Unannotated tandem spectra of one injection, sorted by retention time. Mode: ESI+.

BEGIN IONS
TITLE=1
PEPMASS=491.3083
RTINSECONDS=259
129.1150 100
201.1422 71
110.0820 57
120.0924 54
187.1282 52
136.0887 49
226.1774 39
155.0983 35
213.1103 34
193.1161 33
173.1462 32
186.1404 30
235.1412 28
244.1916 22
343.1989 22
159.1078 21
166.0742 21
121.0983 21
127.1003 20
122.0837 20
185.1087 20
168.1281 19
178.1482 19
132.0974 18
283.2039 18
229.1410 18
237.1532 18
170.1043 18
215.1273 17
131.0975 17
156.0910 17
212.1654 17
102.0645 16
186.1100 16
184.1127 16
270.0956 16
END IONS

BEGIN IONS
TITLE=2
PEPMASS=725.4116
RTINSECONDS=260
200.1450 100
183.1550 62
129.1065 58
325.1983 48
175.1257 31
579.9841 31
579.3130 30
723.3870 29
110.0745 27
228.1412 27
136.0796 25
579.6511 24
195.1190 23
183.1184 23
126.0594 22
514.6027 22
211.1532 22
547.6306 21
201.1319 18
314.1436 18
167.1228 18
515.2750 17
120.0851 16
229.1409 16
580.3109 16
195.0910 16
159.0966 16
544.2311 15
722.8846 15
514.9484 15
173.0614 15
171.0789 15
155.1260 14
258.1227 14
187.1153 13
329.1600 13
END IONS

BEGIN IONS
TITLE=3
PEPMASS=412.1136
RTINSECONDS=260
314.1416 100
332.1535 91
315.1443 28
333.1583 21
231.0642 10
110.0754 6
120.0843 6
316.1432 5
273.0999 5
334.1597 5
164.1223 5
102.0575 4
129.1089 4
201.1327 4
294.1338 4
227.1233 4
232.0644 4
251.1557 3
99.0508 3
308.1825 3
301.1583 3
357.1988 3
136.0783 3
137.0619 3
131.0754 3
296.1406 3
244.1711 3
251.0906 3
159.0935 3
121.8861 3
185.1098 3
189.1473 3
212.1606 3
314.2247 3
407.1979 3
184.1745 3
END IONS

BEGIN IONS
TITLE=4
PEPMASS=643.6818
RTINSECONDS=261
129.1064 100
120.0852 88
263.1495 72
110.0761 67
226.1610 50
219.0862 49
136.0826 44
334.1846 44
155.0865 43
201.1277 42
159.0947 41
245.0891 40
169.1047 40
102.0581 39
243.1039 38
298.1502 38
226.1280 37
372.1915 36
159.1185 34
171.1186 33
229.1278 32
116.0725 32
243.2020 32
498.2377 31
352.1822 30
173.1334 30
284.1396 29
181.0663 29
200.1435 28
427.1998 28
167.1258 28
191.0892 27
187.1516 27
312.1680 27
330.1476 27
132.0829 26
END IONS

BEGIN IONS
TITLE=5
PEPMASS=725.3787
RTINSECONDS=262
325.1857 100
183.1474 83
200.1380 73
175.1173 58
129.1005 57
579.2878 56
228.1340 55
211.1438 50
126.0529 46
579.6243 38
167.1167 34
723.3477 33
120.0800 32
195.1119 28
482.9021 28
136.0733 25
722.8531 24
579.9597 23
215.1334 23
110.0694 22
229.1167 22
167.0807 21
332.1430 21
514.9198 21
231.0995 21
147.0768 19
186.0864 19
133.0585 18
217.0813 18
184.1515 18
483.2331 17
546.9376 17
514.5853 17
159.0863 17
201.1310 17
202.0809 16
END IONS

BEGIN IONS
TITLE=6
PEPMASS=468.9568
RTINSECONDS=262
129.1019 100
159.1120 97
156.0761 93
213.0874 57
201.1213 47
187.1448 47
199.1789 46
110.0685 44
227.1728 42
130.0989 36
173.1258 34
104.0518 33
138.0914 32
120.0798 31
411.2432 30
141.1004 29
205.1005 29
405.2213 28
235.1186 27
251.0962 27
169.0992 26
112.0853 25
185.1634 25
465.2758 25
142.0861 24
183.1475 23
143.1120 22
217.0817 22
187.1024 21
323.2072 21
155.1161 21
166.9695 21
181.1251 21
183.1127 20
329.1379 20
301.1295 19
END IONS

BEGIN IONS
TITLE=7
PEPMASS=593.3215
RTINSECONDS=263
129.1007 100
201.1214 99
213.0871 69
187.1072 54
173.1270 51
226.1552 42
110.0709 41
203.1005 40
189.0838 34
231.0938 34
183.1119 32
132.1083 32
175.1149 30
235.1197 30
155.0803 29
189.1072 29
169.1315 28
332.1362 27
240.1262 26
312.1553 26
503.7852 26
500.2276 24
215.1329 23
178.1283 23
181.0964 23
576.2175 23
199.0717 23
199.1782 22
268.1593 22
243.1371 22
120.0808 22
227.0967 22
153.0616 22
251.1081 22
570.3560 22
98.0579 21
END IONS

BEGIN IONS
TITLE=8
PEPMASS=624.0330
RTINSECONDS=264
622.0292 100
540.0049 13
477.9880 5
558.0145 4
475.9926 3
393.9691 3
624.0324 3
455.9852 3
413.9745 2
331.9507 2
415.9721 2
541.0062 2
289.9418 1
351.9573 1
END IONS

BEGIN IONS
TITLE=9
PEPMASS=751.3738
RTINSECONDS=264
201.1214 100
213.0861 38
129.1009 38
217.0820 22
133.0584 20
244.0907 18
230.1146 17
229.1167 17
312.1560 16
155.0809 16
185.0896 16
202.1254 16
136.0724 15
156.1009 14
344.1402 14
186.1242 14
426.1983 13
110.0695 12
227.1029 12
244.1301 12
252.0918 11
328.1081 11
156.0818 11
200.1353 11
189.0872 11
245.0739 10
199.1064 10
120.0808 10
217.1345 9
369.1775 9
226.1522 9
315.1332 9
142.1051 9
288.1119 9
706.3585 9
183.1128 9
END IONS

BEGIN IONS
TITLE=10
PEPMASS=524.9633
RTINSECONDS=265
120.0801 100
129.1013 77
233.1629 57
201.1210 54
110.0696 37
159.1114 37
189.0902 30
213.0842 28
187.1058 28
226.1537 27
121.0816 25
261.1589 25
256.1229 24
240.1352 24
186.1209 21
216.1313 20
322.1714 20
169.0912 20
215.0998 19
279.1425 19
147.1117 18
175.1177 17
254.1490 17
213.0500 17
133.0592 16
159.0732 16
518.2576 16
252.1325 15
187.0686 15
312.1520 15
157.1320 15
209.1021 15
127.0845 14
158.0903 14
200.1355 14
102.0551 14
END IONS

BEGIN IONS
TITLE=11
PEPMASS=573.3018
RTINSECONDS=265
201.1225 100
129.1018 97
213.0839 86
229.1182 56
133.0611 50
226.1533 43
185.0915 40
187.1020 39
215.1338 34
214.0878 28
102.0528 27
136.0754 27
441.1956 27
197.1632 27
235.1060 26
131.0799 26
526.2546 26
212.0947 25
139.0842 25
226.1138 24
159.0745 24
167.1157 23
120.0810 23
432.2570 23
187.1451 22
217.0828 22
169.0970 21
156.0995 21
251.1507 21
460.2529 21
166.0828 20
244.1282 20
280.1587 20
517.7764 19
147.0759 19
153.1039 19
END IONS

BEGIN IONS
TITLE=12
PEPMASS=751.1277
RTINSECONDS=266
201.1227 100
129.1014 70
213.0845 55
110.0691 49
199.1054 43
332.1284 42
226.1552 40
244.1278 38
202.1208 33
187.1046 32
406.2295 31
426.2011 31
217.1322 30
371.1849 30
229.1137 29
215.1012 28
342.1283 28
120.0782 26
370.2035 26
217.0778 25
258.1073 25
367.1603 24
412.2147 24
185.0905 23
367.2272 23
439.2414 23
243.1374 22
155.0800 21
450.2777 21
131.0811 21
156.1011 21
269.1200 20
328.1542 20
167.1159 20
286.1336 20
441.1927 20
END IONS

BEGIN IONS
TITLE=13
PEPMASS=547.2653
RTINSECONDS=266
129.1012 100
201.1200 62
213.0856 54
226.1553 38
173.1269 36
344.1411 35
155.0806 33
187.1067 32
120.0792 30
169.1315 27
207.1091 27
127.0856 26
216.1028 26
231.1085 26
110.0708 25
104.0501 23
285.1633 23
183.1128 23
283.1739 22
223.1525 21
269.1559 20
205.0957 19
545.2800 19
228.1272 19
214.0879 19
361.7072 19
215.1328 18
265.1594 18
267.1074 18
217.1256 18
240.1344 18
157.1295 18
213.1556 18
217.0825 18
321.1721 17
136.0766 17
END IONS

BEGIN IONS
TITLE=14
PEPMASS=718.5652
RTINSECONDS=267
344.1436 100
486.2135 77
415.1804 66
256.1631 61
129.1014 57
231.0601 52
185.1267 52
373.1347 45
199.1053 43
416.1803 42
458.2252 39
201.1199 35
345.1495 35
374.1391 32
185.0509 32
213.0851 32
343.2021 31
157.1330 31
173.1278 31
376.1624 29
441.1992 28
341.2568 28
169.0963 27
701.3333 27
110.0702 27
332.1369 27
211.1409 26
229.1187 25
141.0620 23
272.1634 23
285.1609 22
231.1679 22
599.2957 21
482.2263 21
355.1588 21
397.1698 20
END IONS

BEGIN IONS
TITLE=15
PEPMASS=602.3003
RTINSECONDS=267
201.1218 100
229.1156 65
129.1007 49
300.1529 37
213.0859 34
371.1914 27
187.1061 25
219.0785 25
141.0998 24
120.0791 24
159.0918 22
110.0712 22
185.0910 21
169.1308 21
228.1347 19
230.1188 19
169.0954 19
279.1313 18
185.1656 18
226.1543 18
245.0766 17
256.1634 16
298.1419 16
186.1212 16
284.1229 16
171.0776 16
215.1359 15
227.1373 15
136.0724 15
340.1801 15
175.1230 15
155.0800 15
268.1581 15
247.1264 14
187.0686 14
272.1286 14
END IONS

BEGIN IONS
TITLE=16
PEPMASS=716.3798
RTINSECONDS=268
344.1430 100
415.1798 79
486.2151 74
373.1328 46
157.1310 44
231.0602 39
129.1012 38
201.1228 37
185.1280 35
316.1509 33
487.2201 33
599.2995 31
256.1630 30
213.0842 25
458.2295 24
416.1857 22
231.1711 22
187.1079 20
345.1468 20
143.0830 18
120.0797 18
258.1081 18
441.1942 18
257.0700 18
227.1000 18
326.1337 17
169.0930 17
229.1169 17
186.1267 17
300.1558 16
413.2152 16
600.3090 15
340.1759 15
249.1149 15
242.1466 15
299.1737 14
END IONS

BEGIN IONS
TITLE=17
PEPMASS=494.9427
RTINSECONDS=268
129.1010 100
201.1209 85
132.1013 34
110.0696 31
127.0869 27
229.1144 24
414.2318 24
141.1021 23
226.1501 23
155.0791 22
213.0875 20
120.0804 19
185.0891 17
171.0743 17
167.0809 17
415.2313 16
187.1048 16
437.7730 16
195.1081 15
102.0517 15
183.1114 15
136.0748 14
229.1531 14
227.0999 14
175.1145 13
357.2101 13
327.1969 13
166.0597 13
159.0919 12
363.1905 12
166.0852 11
242.1823 11
284.1347 11
355.1935 11
204.1004 11
112.0935 11
END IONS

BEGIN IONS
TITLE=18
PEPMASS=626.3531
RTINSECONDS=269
623.0306 100
624.0325 33
129.1015 14
187.1028 11
233.1601 9
201.1221 8
541.0103 8
120.0768 7
136.0743 7
477.9929 6
213.0819 6
542.0108 6
127.0842 6
559.0156 6
157.0964 6
333.9461 6
215.1376 5
229.1147 5
185.0900 5
540.0053 5
226.1517 5
112.0453 5
126.0536 5
155.0831 4
331.9628 4
375.2307 4
363.2095 4
202.1254 4
499.2767 4
230.1084 4
274.1436 4
175.0902 4
205.0988 4
312.1472 4
560.0151 4
173.0893 4
END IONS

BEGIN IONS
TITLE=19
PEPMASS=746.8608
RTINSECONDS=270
300.1541 100
201.1216 97
229.1165 96
371.1894 55
129.1007 34
187.1045 30
256.1629 26
484.2789 24
301.1554 23
372.1935 20
284.1553 18
485.2733 17
583.3413 16
456.2779 16
143.0815 15
211.1426 15
213.0855 14
438.1794 14
582.2332 13
250.1204 13
110.0712 13
202.1286 12
185.1234 12
185.0919 12
696.2795 11
354.1805 11
141.1024 11
147.1119 11
157.1300 10
215.1019 10
697.2812 10
195.1105 10
183.1490 10
185.1594 9
120.0797 9
683.4210 9
END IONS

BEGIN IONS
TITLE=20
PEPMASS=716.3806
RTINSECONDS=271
201.1224 100
344.1426 65
486.2208 61
129.1000 60
173.1274 41
136.0757 39
487.2189 37
189.0866 36
183.1462 33
199.1069 32
203.0617 31
227.1045 31
110.0687 30
226.1535 30
120.0811 29
215.1401 28
157.0920 28
256.1596 27
207.1123 27
284.1190 27
143.0792 25
230.1217 25
231.1731 25
171.0731 24
261.1157 24
313.1539 24
376.1530 24
200.1331 24
458.2201 24
415.1838 24
217.0768 23
186.1261 23
280.1662 23
143.1172 22
467.2166 22
568.2914 22
END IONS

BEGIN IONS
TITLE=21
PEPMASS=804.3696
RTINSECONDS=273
344.1414 100
486.2144 87
415.1774 81
599.2988 40
231.0580 34
256.1625 29
316.1480 28
373.1320 27
438.1787 26
487.2191 23
185.1237 20
458.2204 20
698.3642 18
696.2744 18
250.1188 17
600.3039 16
416.1810 16
525.2099 15
582.2319 14
229.1149 14
345.1437 14
468.2025 13
284.1934 12
143.0791 12
371.1855 11
554.2752 11
147.1115 10
129.1017 10
213.1559 10
355.2320 10
571.3023 10
440.2116 9
300.1527 9
439.1765 9
201.1203 9
483.2381 8
END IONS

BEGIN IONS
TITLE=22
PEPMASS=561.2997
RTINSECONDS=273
188.0679 100
237.1312 44
205.0955 30
166.0599 21
110.0690 21
159.0878 21
146.0576 20
220.1057 19
129.1014 18
350.2147 17
189.0731 16
209.1353 16
251.1474 14
187.1064 11
201.1200 11
213.0833 9
451.2628 9
173.0908 9
136.0718 9
138.0651 8
171.1110 8
318.1747 8
238.1329 7
223.1515 7
226.1513 7
258.1426 7
170.0574 6
120.0791 6
156.0769 6
341.1775 6
352.1485 6
185.0890 6
199.1037 6
181.0945 6
132.0789 6
197.1642 6
END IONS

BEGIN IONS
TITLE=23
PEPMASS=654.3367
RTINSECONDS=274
129.1007 100
217.0781 67
201.1221 46
213.0850 45
215.0991 41
268.1668 40
120.0780 39
187.1077 39
245.0758 37
141.1006 36
226.1520 36
155.0804 35
185.0880 34
185.1304 30
211.1434 26
114.0524 26
281.1962 24
229.1147 24
200.1362 23
159.0866 22
156.0841 22
199.0666 22
199.1798 22
284.1173 22
136.0708 21
343.1499 21
129.0678 20
197.1633 20
230.1514 19
285.1239 19
340.1460 19
183.1092 19
168.0594 18
229.1455 18
190.0934 17
171.0753 17
END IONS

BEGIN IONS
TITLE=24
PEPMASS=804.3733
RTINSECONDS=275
415.1802 100
344.1441 68
486.2166 45
231.0597 32
316.1479 29
698.3683 28
487.2179 25
599.2986 25
129.1025 25
458.2239 24
416.1831 24
345.1420 23
373.1331 22
370.1598 22
256.1652 20
120.0811 19
203.0651 18
250.1229 15
582.2350 14
600.3045 14
185.1266 14
438.1876 13
147.1115 12
213.1561 12
229.1180 12
371.1931 12
187.1038 11
696.2791 11
355.2321 11
159.0721 10
201.1226 10
141.0657 10
374.1351 10
483.2401 10
173.0922 9
381.1584 9
END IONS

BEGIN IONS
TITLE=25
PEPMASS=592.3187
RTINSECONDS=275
129.1012 100
217.0804 75
201.1220 60
171.0744 60
189.0847 57
245.0758 55
312.1138 53
197.0910 51
284.1239 51
110.0706 45
235.1053 43
183.1127 41
114.0521 40
346.1238 40
173.1268 37
120.0784 36
186.1228 32
169.1320 32
566.8391 31
136.0745 31
145.0956 31
330.1340 30
181.0597 29
159.0873 28
187.1050 26
414.2634 26
166.0552 25
410.2103 25
253.1660 24
414.2007 24
215.1369 24
229.1154 24
240.1355 23
242.1810 23
216.0981 23
383.1991 22
END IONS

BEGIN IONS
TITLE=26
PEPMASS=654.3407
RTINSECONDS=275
129.1003 100
201.1219 67
187.1069 66
183.1474 44
217.0807 43
185.0907 38
136.0785 37
226.1508 36
159.0909 35
229.1160 35
286.1431 32
104.0517 30
157.0572 30
181.0610 28
246.0958 27
414.2377 26
212.1022 25
648.3043 25
188.1077 25
294.1801 24
487.2519 24
212.1377 24
201.0889 24
283.1687 24
110.0682 23
187.0728 22
256.0918 22
381.1731 22
168.0973 22
227.0992 22
243.1358 22
482.2773 22
231.1020 21
314.1718 21
366.1857 20
259.1107 20
END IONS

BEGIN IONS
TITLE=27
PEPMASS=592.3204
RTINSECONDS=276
129.1003 100
201.1225 57
110.0684 49
120.0793 32
213.0870 29
187.1067 27
284.1203 26
225.1295 25
197.1251 25
226.1548 24
312.1578 24
241.0845 23
195.1118 22
159.0744 21
240.1322 21
136.0758 21
454.2218 21
269.1622 21
496.2323 20
173.0551 20
183.1449 20
189.0868 20
171.0726 19
114.0516 19
127.0880 18
185.1635 18
217.0822 18
313.1514 18
233.1387 18
239.0900 18
312.1125 18
169.0923 18
141.1033 18
171.1087 18
115.0851 17
145.0927 17
END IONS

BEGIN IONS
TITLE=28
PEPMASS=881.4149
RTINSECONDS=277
258.1074 100
187.0695 55
470.2614 47
129.1013 44
283.1763 42
371.1922 34
665.2583 31
217.0798 29
332.1118 26
553.2740 21
157.1320 20
266.1456 18
245.0715 18
171.1052 17
343.1980 17
713.3376 17
120.0773 16
169.1249 16
138.0561 16
815.3971 16
332.1378 16
147.0744 16
417.1564 16
259.1100 15
585.2961 15
323.1678 15
284.1790 15
684.3397 15
213.0831 14
215.1033 14
717.3213 14
229.1156 14
241.0831 14
299.1428 14
586.2877 13
328.1821 13
END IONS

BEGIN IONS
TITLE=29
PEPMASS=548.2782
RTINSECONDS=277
129.1012 100
213.0857 85
187.1060 75
110.0699 59
201.1217 58
223.1524 47
120.0797 46
185.0897 43
136.0742 42
187.1423 37
358.1221 37
215.1024 37
227.1016 34
376.1265 33
244.1628 32
141.0682 30
159.0889 27
242.1817 27
416.1907 26
270.1025 26
141.0989 26
199.1070 25
165.0945 25
152.0554 24
116.0695 24
427.1771 24
251.1487 23
147.1117 22
126.0545 22
195.0848 22
252.1473 21
153.0630 21
314.1220 21
294.1088 21
442.2345 21
127.0867 21
END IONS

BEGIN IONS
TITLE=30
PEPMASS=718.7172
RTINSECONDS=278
129.1013 100
187.1063 41
110.0704 37
136.0745 35
213.0869 32
226.1496 29
159.0885 28
242.1837 24
195.1129 22
155.1126 21
332.1404 20
328.1901 20
718.7185 20
181.0941 19
200.1365 19
201.1252 19
429.2237 19
201.0842 19
228.1338 18
326.1654 17
427.1865 17
215.0981 17
185.0908 16
229.1202 16
300.1540 16
240.1304 16
634.8015 16
105.0665 15
169.1353 15
173.1252 15
270.1409 15
155.0791 15
230.0773 15
354.1730 14
495.2594 14
130.0629 14
END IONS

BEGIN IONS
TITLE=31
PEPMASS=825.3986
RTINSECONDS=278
259.0915 100
129.1005 59
398.1896 54
514.2482 53
217.0762 48
241.0802 47
231.0961 40
496.2353 37
627.3335 36
201.1237 35
425.2053 34
483.2559 32
213.0875 32
345.1455 31
226.1471 30
263.1112 30
613.3257 29
344.1413 28
328.1916 28
438.1807 28
102.0518 27
372.1749 27
136.0721 27
428.2000 27
811.3022 27
183.1489 26
242.0808 26
354.1620 26
376.1815 26
203.1545 25
312.1513 25
526.2725 25
726.3983 25
231.1249 25
267.1377 25
401.1732 25
END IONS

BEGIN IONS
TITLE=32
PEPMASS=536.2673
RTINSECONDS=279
251.1133 100
446.2487 53
120.0774 52
206.0937 51
248.1524 30
279.1074 25
282.1352 19
104.0491 18
349.1973 18
129.0982 17
447.2506 15
233.1572 14
252.1157 14
428.2371 12
181.0916 12
207.1020 12
199.1008 12
132.0760 11
230.1434 10
147.1081 10
158.0913 10
171.1067 9
201.1166 9
330.1702 7
130.0813 7
130.0603 7
359.1815 7
261.1517 7
121.0814 6
177.0958 5
300.1469 5
331.1861 5
249.1562 5
253.1122 5
348.1802 5
318.1564 4
END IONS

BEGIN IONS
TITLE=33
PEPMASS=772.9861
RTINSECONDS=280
187.1019 100
344.1327 92
201.1172 84
415.1720 79
110.0680 72
129.0980 55
256.1578 50
231.0543 48
120.0759 46
231.0905 45
229.1105 43
215.1311 40
213.1521 40
355.2171 39
185.1572 38
171.1452 33
202.1202 33
332.1299 32
185.1245 30
227.0960 29
104.0476 29
183.1070 29
264.1015 29
330.1210 29
203.0582 28
486.2034 28
426.1821 28
548.2766 28
252.1228 27
511.2332 26
169.0908 26
427.2353 26
312.1483 25
382.2328 25
157.1282 25
199.0618 24
END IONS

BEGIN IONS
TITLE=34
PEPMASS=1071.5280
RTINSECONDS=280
1071.5271 100
446.2491 69
447.2495 16
251.1099 12
248.1499 11
479.2134 9
750.3810 9
120.0799 9
446.1297 9
461.2064 8
448.2478 8
199.0994 8
333.1340 8
279.1076 8
126.0508 7
171.1125 7
580.2787 6
462.2123 6
204.0800 6
680.3459 6
272.1218 6
486.2449 6
593.3079 6
495.1896 6
201.1100 6
885.9530 6
413.0998 5
626.2915 5
881.4561 5
287.1689 5
668.9848 5
331.7097 5
381.1723 5
392.1896 5
228.1350 5
428.2316 5
END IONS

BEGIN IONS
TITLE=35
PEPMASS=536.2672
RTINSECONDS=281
251.1133 100
120.0769 58
206.0931 47
446.2467 44
248.1531 27
104.0491 24
279.1081 21
181.0914 18
129.0979 16
252.1159 14
349.1978 13
447.2529 13
282.1350 13
171.1071 12
207.1017 12
130.0604 11
132.0762 11
428.2387 11
330.1700 10
230.1445 10
201.1170 10
199.1021 9
261.1512 9
233.1581 9
147.1080 8
359.1805 8
158.0918 8
130.0811 8
245.1186 7
105.0654 6
331.1846 6
121.0813 6
235.1004 5
185.0850 5
264.1256 5
173.1222 5
END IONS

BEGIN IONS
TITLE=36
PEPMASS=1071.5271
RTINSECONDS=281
1071.5297 100
446.2484 74
348.1227 20
428.2326 16
343.1457 16
241.0738 16
240.1334 16
593.3069 15
388.1758 15
410.2325 15
403.1810 14
422.1417 14
279.1081 14
393.1932 14
875.9760 14
864.4826 13
229.1119 12
429.2074 12
568.3275 12
680.3367 12
171.0630 12
494.2232 12
799.1825 12
129.0602 12
814.7621 12
172.1018 12
743.3315 12
392.1823 11
538.2888 11
620.0272 11
263.0757 11
387.1543 11
1057.7896 11
169.0705 11
195.1133 11
231.0627 11
END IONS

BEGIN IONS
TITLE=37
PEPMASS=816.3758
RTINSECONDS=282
430.1328 100
301.0927 67
172.0551 38
543.2166 36
259.0858 35
129.0973 33
614.2477 28
201.1137 23
213.0792 23
197.1193 21
431.1364 21
185.0858 20
136.0715 20
544.2233 20
173.1203 18
615.2481 18
144.0650 17
110.0679 15
270.1319 15
260.0867 15
343.1441 15
285.1054 15
120.0755 14
216.0923 14
332.1328 14
231.0898 14
226.1481 14
387.2529 14
266.1414 14
544.2977 14
349.1815 14
489.2492 14
333.1232 13
127.0785 13
169.0912 13
195.0760 13
END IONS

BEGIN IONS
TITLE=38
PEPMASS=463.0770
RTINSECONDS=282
287.0492 100
289.0469 26
288.0523 24
120.0748 7
156.0145 5
129.0951 5
132.0743 4
290.0497 4
229.1157 4
201.1128 3
155.0750 3
197.1260 3
413.2092 3
166.0811 3
223.0802 3
209.0797 3
159.0827 3
259.0519 3
183.1429 3
463.0748 3
143.0809 3
107.0475 2
136.9263 2
266.0859 2
322.1315 2
72.0403 2
295.1669 2
248.0620 2
129.0105 2
148.1237 2
370.0938 2
383.2477 2
147.0538 2
288.1154 2
215.1068 2
330.8269 2
END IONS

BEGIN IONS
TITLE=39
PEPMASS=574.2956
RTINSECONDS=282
159.0862 100
237.1277 81
129.0972 62
166.0574 48
186.1185 42
350.2104 41
209.1336 33
110.0682 33
220.1009 27
201.1175 23
214.1122 21
267.1721 21
132.0744 20
213.0794 19
451.2511 19
160.0932 18
187.1027 18
227.0938 17
170.0548 17
356.1338 16
223.1446 16
498.2843 14
351.2136 13
199.0994 13
251.1402 13
272.1567 13
240.1247 12
471.2565 12
143.1121 12
130.0612 11
155.0771 11
171.1065 11
173.1226 11
252.1432 11
568.2693 11
258.1342 11
END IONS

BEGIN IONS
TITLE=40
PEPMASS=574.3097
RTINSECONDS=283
159.0904 100
237.1330 94
129.1014 86
186.1218 53
110.0691 39
251.1498 30
350.2153 29
166.0594 27
220.1058 26
451.2626 26
227.1020 22
209.1382 21
160.0924 21
170.0590 19
267.1807 16
214.1174 16
201.1210 16
141.1018 15
213.0879 15
171.1120 15
356.1442 15
130.0627 14
120.0797 14
143.1159 13
233.1113 13
238.1335 13
199.1048 12
223.1511 12
164.1158 12
183.1469 12
498.3013 11
354.2061 11
132.0805 11
471.2701 11
183.1084 10
226.1161 10
END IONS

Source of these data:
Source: Homo sapiens
MS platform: maXis
Preparation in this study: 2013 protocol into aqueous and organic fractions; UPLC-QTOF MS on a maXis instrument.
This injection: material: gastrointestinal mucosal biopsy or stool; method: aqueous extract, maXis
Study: Human dataset
Accession: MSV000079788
